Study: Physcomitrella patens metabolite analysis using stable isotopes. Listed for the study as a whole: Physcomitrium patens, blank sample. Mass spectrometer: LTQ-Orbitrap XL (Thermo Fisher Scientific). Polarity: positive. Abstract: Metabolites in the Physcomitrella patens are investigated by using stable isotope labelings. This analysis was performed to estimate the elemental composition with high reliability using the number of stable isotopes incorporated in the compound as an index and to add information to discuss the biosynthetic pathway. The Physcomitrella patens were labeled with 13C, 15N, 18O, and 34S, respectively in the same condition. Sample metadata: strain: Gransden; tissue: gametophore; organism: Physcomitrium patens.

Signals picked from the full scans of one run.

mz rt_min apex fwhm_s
627.159 5.99 3.6e5 8
413.145 5.99 3.4e5 8
265.094 6.02 2.2e7 10
264.097 6.02 3.2e6 10
131.047 6.02 1.2e6 17
149.070 6.02 8.5e5 6
135.055 6.02 6.2e5 11
262.103 6.02 3.6e5 10
263.100 6.02 3.3e5 10
303.050 6.02 2.2e5 13
181.050 6.10 5.4e5 5
137.047 6.13 4.6e5 5
237.087 6.13 4.3e5 9
177.062 6.13 4.1e5 7
522.203 6.13 2.5e5 7
329.100 6.16 2.2e5 11
180.053 6.19 3.2e6 9
181.050 6.22 1.6e7 11
361.093 6.22 5.2e6 9
180.053 6.22 3.5e6 9
360.096 6.22 2.2e6 9
177.062 6.22 2.2e6 7
137.047 6.22 1.8e6 9
357.105 6.22 1.3e6 9
219.006 6.22 5.4e5 11
541.136 6.22 5.3e5 7
540.139 6.22 3.7e5 7
136.050 6.22 3.1e5 11
356.108 6.22 2.9e5 9
721.178 6.22 2.9e5 7
720.181 6.22 2.6e5 7
537.148 6.22 2.6e5 7
134.056 6.22 2.4e5 11
195.088 6.25 4.9e5 9
193.097 6.28 9.3e5 6
247.084 6.28 3.4e5 8
207.076 6.32 3.4e5 8
685.219 6.35 6.7e5 8
522.203 6.39 2.7e6 8
603.154 6.39 2.6e5 8
316.124 6.39 2.3e5 8
523.167 6.42 7.2e5 8
864.320 6.42 5.1e5 8
441.101 6.42 4.0e5 8
279.048 6.42 2.8e5 8
783.279 6.42 2.2e5 8
163.060 6.42 2.2e5 6
279.110 6.45 8.4e6 9
621.227 6.45 2.1e6 8
278.113 6.45 1.4e6 9
963.343 6.45 6.7e5 8
783.217 6.45 6.2e5 8
381.079 6.45 4.6e5 21
117.068 6.45 4.0e5 9
620.230 6.45 3.7e5 8
135.078 6.45 2.6e5 10
477.195 6.45 2.5e5 8
360.150 6.48 1.3e7 21
702.267 6.48 3.7e6 17
286.092 6.48 9.8e5 9
343.103 6.48 7.1e5 9
1189.389 6.48 5.3e5 9
287.089 6.48 4.6e5 9
1116.887 6.48 4.5e5 9
712.200 6.48 3.4e5 17
325.093 6.48 3.0e5 11
162.042 6.48 2.9e5 9
119.037 6.48 2.4e5 9
505.156 6.48 2.3e5 9
1044.383 6.51 2.4e6 15
685.240 6.51 2.1e6 13
388.181 6.51 1.8e6 11
289.092 6.51 6.7e5 13
1386.501 6.51 4.6e5 13
1108.374 6.51 3.0e5 7
307.102 6.51 2.3e5 15
325.113 6.54 5.6e6 13
343.123 6.54 3.4e6 15
523.187 6.54 1.3e6 13
163.039 6.54 1.2e6 15
163.060 6.54 1.1e6 11
505.177 6.54 9.2e5 13
145.050 6.54 7.3e5 11
1027.357 6.54 6.3e5 9
361.134 6.54 5.5e5 13
127.039 6.54 4.5e5 11
487.166 6.54 3.0e5 13
847.293 6.54 2.9e5 9
204.087 6.54 2.2e5 11
883.258 6.57 2.4e5 15
196.064 6.61 8.1e6 10
391.120 6.61 3.3e6 8
241.122 6.61 2.3e6 8
541.142 6.61 4.3e5 25
358.096 6.61 4.2e5 10
1239.441 6.61 3.0e5 8
555.207 6.64 3.2e6 10
897.323 6.64 1.8e6 10
213.090 6.64 1.3e6 10
538.180 6.64 6.6e5 10
376.127 6.64 5.5e5 10
738.152 6.64 2.8e5 23
467.612 6.64 2.8e5 8
296.553 6.64 2.2e5 10
286.113 6.64 2.2e5 15
370.083 6.67 4.5e5 23
219.538 6.71 3.7e5 21
279.048 6.71 2.2e5 19
395.134 6.74 6.2e5 13
864.320 6.74 5.1e5 13
441.101 6.74 3.2e5 17
205.084 6.74 3.1e5 8
207.112 6.74 2.3e5 14
522.203 6.78 1.4e6 13
846.309 6.85 4.2e5 13
684.256 6.89 5.3e5 11
232.980 6.89 2.5e5 19
374.166 6.93 3.3e5 9
233.087 6.96 7.6e5 8
297.131 6.96 4.0e5 8
230.096 6.96 3.6e5 8
1008.362 6.96 2.5e5 8
207.099 6.99 5.4e5 8
256.082 7.02 5.1e6 7
694.204 7.02 4.6e6 5
257.079 7.02 3.5e6 7
279.097 7.02 1.9e6 5
409.150 7.02 1.5e6 7
677.177 7.02 1.5e6 5
617.182 7.02 8.6e5 5
137.081 7.02 8.0e5 10
330.140 7.02 4.5e5 9
124.039 7.02 3.5e5 7
856.257 7.02 3.1e5 5
251.102 7.02 3.1e5 7
386.067 7.02 2.9e5 5
860.289 7.02 2.7e5 5
278.100 7.02 2.4e5 5
125.036 7.02 2.2e5 9
356.119 7.05 1.1e7 7
177.039 7.05 5.7e6 7
339.092 7.05 4.8e6 7
518.172 7.05 7.5e5 7
195.088 7.05 6.5e5 52
501.145 7.05 5.0e5 7
384.150 7.05 4.8e5 7
141.018 7.05 3.5e5 7
408.153 7.05 3.3e5 7
698.235 7.05 2.9e5 9
310.074 7.09 3.1e5 10
321.962 7.12 8.9e5 12
322.970 7.12 6.0e5 29
293.008 7.12 3.0e5 19
119.083 7.15 3.1e6 6
457.168 7.15 3.9e5 10
118.086 7.19 3.1e5 11
119.083 7.22 3.3e6 9
195.088 7.22 7.2e5 32
229.975 7.41 4.2e5 81
300.129 7.53 3.8e5 56
328.160 7.62 5.6e5 66
195.088 8.48 6.5e5 83
141.959 9.16 2.3e5 18
141.959 9.25 2.4e5 23
195.088 9.67 6.5e5 28
141.959 9.67 2.5e5 21
195.088 9.97 6.7e5 68
141.959 9.97 2.6e5 29
356.118 10.06 5.1e6 7
177.039 10.06 1.9e6 7
339.092 10.06 1.6e6 7
694.204 10.06 1.1e6 7
384.150 10.06 6.5e5 9
217.523 10.06 3.6e5 7
518.172 10.09 4.8e5 7
311.082 10.09 3.5e5 7
239.071 10.13 6.5e5 9
141.959 10.21 2.4e5 10
314.145 10.76 2.2e5 15
141.959 10.89 2.3e5 59
195.088 10.93 6.3e5 35
328.160 11.31 8.2e5 15
300.129 11.31 7.8e5 15
195.088 11.56 6.3e5 84
310.074 11.86 2.3e5 28
182.985 12.16 2.2e5 28
133.099 12.28 3.6e5 5
314.145 12.28 2.2e5 12
284.134 12.36 2.1e6 9
312.165 12.36 8.7e5 9
267.107 12.36 2.3e5 9
183.078 12.44 4.4e5 16
133.099 12.52 3.0e6 9
277.167 12.63 2.5e5 9
195.088 12.83 5.7e5 10
133.099 12.95 3.0e6 7
133.099 12.99 2.4e6 14
402.161 13.07 2.2e5 9
385.139 13.15 3.6e5 14
369.111 13.15 2.8e5 14
